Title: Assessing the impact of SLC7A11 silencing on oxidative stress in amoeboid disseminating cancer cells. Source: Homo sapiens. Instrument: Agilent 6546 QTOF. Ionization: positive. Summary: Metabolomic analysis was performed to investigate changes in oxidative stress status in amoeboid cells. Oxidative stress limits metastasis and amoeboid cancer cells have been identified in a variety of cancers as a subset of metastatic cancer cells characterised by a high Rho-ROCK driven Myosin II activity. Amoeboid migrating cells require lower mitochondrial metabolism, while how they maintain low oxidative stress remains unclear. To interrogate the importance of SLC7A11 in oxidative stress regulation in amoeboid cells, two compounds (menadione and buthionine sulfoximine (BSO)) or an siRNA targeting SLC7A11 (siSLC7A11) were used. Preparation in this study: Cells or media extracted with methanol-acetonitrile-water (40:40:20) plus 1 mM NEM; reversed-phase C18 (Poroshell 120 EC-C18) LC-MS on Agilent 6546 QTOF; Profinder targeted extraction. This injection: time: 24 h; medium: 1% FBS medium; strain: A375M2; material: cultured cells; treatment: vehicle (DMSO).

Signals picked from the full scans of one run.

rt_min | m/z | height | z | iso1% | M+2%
6.12 | 158.968 | 6.2e3 | - | - | -
6.14 | 196.916 | 1.1e4 | - | - | -
6.14 | 254.185 | 7.8e3 | - | - | -
6.15 | 118.927 | 5.9e3 | - | - | -
6.20 | 332.943 | 8.7e3 | - | - | -
6.20 | 529.994 | 5.7e3 | - | - | -
6.25 | 102.925 | 2.4e4 | - | - | -
6.29 | 214.926 | 1.5e4 | - | - | -
6.29 | 396.883 | 6.3e3 | - | - | -
6.30 | 152.031 | 6.6e3 | - | - | -
6.32 | 237.083 | 1.6e4 | - | - | -
6.32 | 343.958 | 9.8e3 | - | - | -
6.32 | 492.039 | 6.3e3 | - | - | -
6.34 | 129.101 | 6.6e3 | - | - | -
6.35 | 171.112 | 2.5e4 | 1 | 12 | -
6.37 | 215.101 | 1.3e4 | 1 | 14 | -
6.42 | 434.843 | 1.2e4 | - | - | -
6.49 | 396.890 | 5.9e3 | - | - | -
6.50 | 440.859 | 5.2e3 | - | - | -
6.55 | 282.891 | 5.7e3 | - | - | -
6.55 | 721.913 | 5.1e3 | - | - | -
6.57 | 545.946 | 9.0e3 | 1 | 21 | -
6.59 | 246.933 | 1.0e4 | - | - | -
6.62 | 610.804 | 5.8e3 | - | - | -
6.64 | 328.269 | 6.8e3 | - | - | -
6.65 | 123.055 | 9.6e3 | - | - | -
6.65 | 664.112 | 8.0e3 | - | - | -
6.65 | 271.124 | 7.1e3 | - | - | -
6.65 | 127.072 | 6.6e3 | - | - | -
6.65 | 465.205 | 5.1e3 | - | - | -
6.67 | 112.050 | 1.1e4 | - | - | -
6.67 | 529.988 | 7.6e3 | - | - | -
6.67 | 314.205 | 5.2e3 | - | - | -
6.69 | 253.078 | 2.5e4 | 1 | 15 | -
6.69 | 310.075 | 2.1e4 | - | - | -
6.69 | 565.219 | 1.7e4 | 1 | 34 | -
6.69 | 317.089 | 6.5e3 | - | - | -
6.69 | 275.060 | 6.1e3 | - | - | -
6.69 | 371.226 | 5.6e3 | - | - | -
6.70 | 213.085 | 1.3e4 | - | - | -
6.70 | 445.006 | 1.2e4 | - | - | -
6.70 | 157.096 | 1.2e4 | - | - | -
6.70 | 167.080 | 9.2e3 | - | - | -
6.70 | 581.184 | 7.6e3 | 1 | 30 | -
6.70 | 529.982 | 6.1e3 | - | - | -
6.70 | 466.986 | 5.1e3 | - | - | -
6.72 | 170.080 | 3.2e4 | 1 | 12 | -
6.72 | 124.075 | 1.9e4 | - | - | -
6.74 | 138.065 | 8.9e3 | - | - | -
6.75 | 313.221 | 9.3e3 | - | - | -
6.75 | 102.090 | 9.0e3 | - | - | -
6.75 | 173.091 | 5.5e3 | - | - | -
6.77 | 269.108 | 1.2e4 | 1 | 18 | -
6.77 | 156.084 | 5.8e3 | - | - | -
6.79 | 119.034 | 9.6e3 | - | - | -
6.79 | 259.073 | 9.0e3 | - | - | -
6.79 | 213.068 | 8.7e3 | - | - | -
6.79 | 116.088 | 6.4e3 | - | - | -
6.79 | 187.106 | 5.9e3 | - | - | -
6.80 | 268.102 | 2.9e4 | - | - | -
6.80 | 241.117 | 1.8e4 | - | - | -
6.80 | 237.132 | 1.3e4 | - | - | -
6.80 | 424.099 | 1.3e4 | - | - | -
6.82 | 115.122 | 2.2e4 | - | - | -
6.82 | 215.101 | 1.0e4 | - | - | -
6.82 | 254.184 | 9.2e3 | - | - | -
6.82 | 127.086 | 8.8e3 | - | - | -
6.82 | 332.943 | 6.2e3 | - | - | -
6.82 | 129.138 | 6.1e3 | - | - | -
6.82 | 303.116 | 5.8e3 | - | - | -
6.84 | 241.153 | 1.2e4 | - | - | -
6.85 | 134.070 | 6.0e3 | - | - | -
6.87 | 162.065 | 2.7e4 | 1 | 13 | -
6.87 | 284.122 | 9.7e3 | - | - | -
6.87 | 164.081 | 8.6e3 | - | - | -
6.87 | 285.104 | 8.1e3 | - | - | -
6.87 | 108.055 | 7.8e3 | - | - | -
6.87 | 138.102 | 6.7e3 | - | - | -
6.87 | 238.117 | 5.8e3 | - | - | -
6.89 | 360.022 | 2.2e4 | - | - | -
6.89 | 366.038 | 1.5e4 | 1 | 22 | -
6.89 | 304.064 | 1.5e4 | - | - | -
6.89 | 194.043 | 1.5e4 | - | - | -
6.89 | 370.102 | 1.3e4 | - | - | -
6.89 | 453.168 | 1.3e4 | - | - | -
6.89 | 665.123 | 1.3e4 | - | - | -
6.89 | 212.054 | 1.2e4 | - | - | -
6.89 | 258.059 | 1.2e4 | - | - | -
6.89 | 557.965 | 1.2e4 | - | - | -
6.89 | 102.054 | 1.1e4 | - | - | -
6.89 | 304.148 | 1.1e4 | - | - | -
6.89 | 542.001 | 1.0e4 | - | - | -
6.89 | 276.069 | 9.7e3 | - | - | -
6.89 | 711.947 | 8.4e3 | - | - | -
6.89 | 733.929 | 7.5e3 | - | - | -
6.89 | 631.137 | 7.3e3 | - | - | -
6.89 | 240.048 | 6.8e3 | - | - | -
6.89 | 520.008 | 6.7e3 | - | - | -
6.89 | 286.053 | 6.5e3 | - | - | -
6.89 | 573.933 | 6.4e3 | - | - | -
6.89 | 615.169 | 5.2e3 | - | - | -
6.89 | 111.054 | 5.1e3 | - | - | -
6.90 | 134.026 | 7.4e3 | - | - | -
6.90 | 148.059 | 7.3e3 | - | - | -
6.90 | 435.206 | 6.0e3 | 1 | 47 | -
6.90 | 503.146 | 5.6e3 | - | - | -
6.90 | 520.019 | 5.3e3 | - | - | -
6.92 | 327.078 | 2.4e4 | - | - | -
6.92 | 121.064 | 2.0e4 | - | - | -
6.92 | 105.044 | 1.4e4 | - | - | -
6.92 | 118.064 | 1.4e4 | - | - | -
6.92 | 305.096 | 1.3e4 | - | - | -
6.92 | 103.053 | 1.0e4 | - | - | -
6.94 | 107.048 | 1.7e4 | - | - | -
6.94 | 137.059 | 1.2e4 | - | - | -
6.94 | 258.107 | 1.1e4 | - | - | -
6.94 | 395.989 | 1.0e4 | - | - | -
6.94 | 204.061 | 8.0e3 | - | - | -
6.94 | 330.033 | 6.5e3 | - | - | -
6.94 | 154.083 | 6.1e3 | - | - | -
6.94 | 457.187 | 5.5e3 | - | - | -
6.95 | 268.101 | 2.0e4 | - | - | -
6.95 | 216.053 | 1.2e4 | - | - | -
6.95 | 367.992 | 1.1e4 | - | - | -
6.95 | 280.090 | 9.3e3 | - | - | -
6.95 | 176.064 | 7.6e3 | - | - | -
6.95 | 170.092 | 5.1e3 | - | - | -
6.97 | 301.142 | 7.9e3 | - | - | -
6.97 | 529.994 | 6.6e3 | - | - | -
6.97 | 699.941 | 5.6e3 | - | - | -
6.99 | 581.184 | 3.3e4 | 1 | 29 | -
6.99 | 127.057 | 2.8e4 | - | - | -
6.99 | 508.012 | 2.2e4 | 1 | 24 | -
6.99 | 276.094 | 2.2e4 | - | - | -
6.99 | 661.994 | 1.7e4 | - | - | -
6.99 | 210.104 | 1.3e4 | - | - | -
6.99 | 523.979 | 1.2e4 | - | - | -
6.99 | 249.053 | 1.1e4 | - | - | -
6.99 | 441.163 | 1.1e4 | - | - | -
6.99 | 683.974 | 1.0e4 | 1 | 20 | -
6.99 | 250.102 | 8.5e3 | - | - | -
6.99 | 266.079 | 8.2e3 | - | - | -
6.99 | 328.268 | 7.7e3 | - | - | -
6.99 | 124.036 | 7.6e3 | - | - | -
6.99 | 705.956 | 6.6e3 | - | - | -
6.99 | 609.183 | 5.8e3 | - | - | -
6.99 | 472.043 | 5.8e3 | - | - | -
6.99 | 229.117 | 5.3e3 | - | - | -
6.99 | 668.008 | 5.3e3 | - | - | -
6.99 | 785.142 | 5.2e3 | - | - | -
7.00 | 199.070 | 2.4e4 | - | - | -
7.00 | 343.232 | 2.3e4 | - | - | -
7.00 | 326.130 | 2.2e4 | 1 | 14 | -
7.00 | 757.147 | 2.0e4 | 1 | 36 | -
7.00 | 587.200 | 1.9e4 | 1 | 33 | -
7.00 | 254.112 | 1.7e4 | - | - | -
7.00 | 182.043 | 1.6e4 | - | - | -
7.00 | 470.055 | 1.3e4 | 1 | 33 | 23
7.00 | 492.047 | 1.3e4 | 1 | 16 | -
7.00 | 112.111 | 1.1e4 | - | - | -
7.00 | 779.124 | 9.9e3 | 1 | 35 | -
7.00 | 603.167 | 9.4e3 | - | - | -
7.00 | 554.173 | 9.2e3 | - | - | -
7.00 | 136.038 | 8.3e3 | - | - | -
7.00 | 795.093 | 6.7e3 | - | - | -
7.00 | 152.031 | 6.6e3 | - | - | -
7.00 | 514.029 | 6.1e3 | - | - | -
7.00 | 151.047 | 6.0e3 | - | - | -
7.00 | 277.090 | 5.5e3 | - | - | -
7.00 | 314.180 | 5.4e3 | - | - | -
7.00 | 801.106 | 5.2e3 | - | - | -
7.02 | 213.085 | 1.8e4 | - | - | -
7.02 | 200.075 | 6.1e3 | - | - | -
7.02 | 668.016 | 6.0e3 | - | - | -
7.02 | 730.135 | 5.3e3 | - | - | -
7.04 | 197.136 | 2.1e4 | 1 | 15 | -
7.04 | 259.090 | 1.5e4 | - | - | -
7.04 | 355.231 | 7.2e3 | - | - | -
7.05 | 316.112 | 2.9e4 | - | - | -
7.05 | 361.182 | 2.5e4 | 1 | 21 | -
7.05 | 252.169 | 2.3e4 | - | - | -
7.05 | 257.055 | 1.0e4 | - | - | -
7.05 | 297.226 | 7.1e3 | - | - | -
7.05 | 311.242 | 6.4e3 | - | - | -
7.05 | 266.184 | 6.0e3 | - | - | -
7.07 | 250.092 | 2.7e4 | 1 | 18 | -
7.07 | 298.095 | 2.2e4 | - | - | -
7.07 | 239.101 | 2.1e4 | 1 | 16 | -
7.07 | 155.117 | 1.3e4 | - | - | -
7.07 | 338.094 | 1.3e4 | - | - | -
7.07 | 269.108 | 1.1e4 | - | - | -
7.07 | 134.044 | 9.9e3 | - | - | -
7.07 | 119.034 | 8.8e3 | - | - | -
7.07 | 129.138 | 8.7e3 | - | - | -
7.07 | 164.081 | 7.0e3 | - | - | -
7.09 | 193.096 | 3.1e4 | 1 | 13 | -
7.09 | 162.065 | 1.8e4 | - | - | -
7.09 | 214.926 | 1.1e4 | - | - | -
7.09 | 237.132 | 1.1e4 | - | - | -
7.09 | 160.059 | 9.4e3 | - | - | -
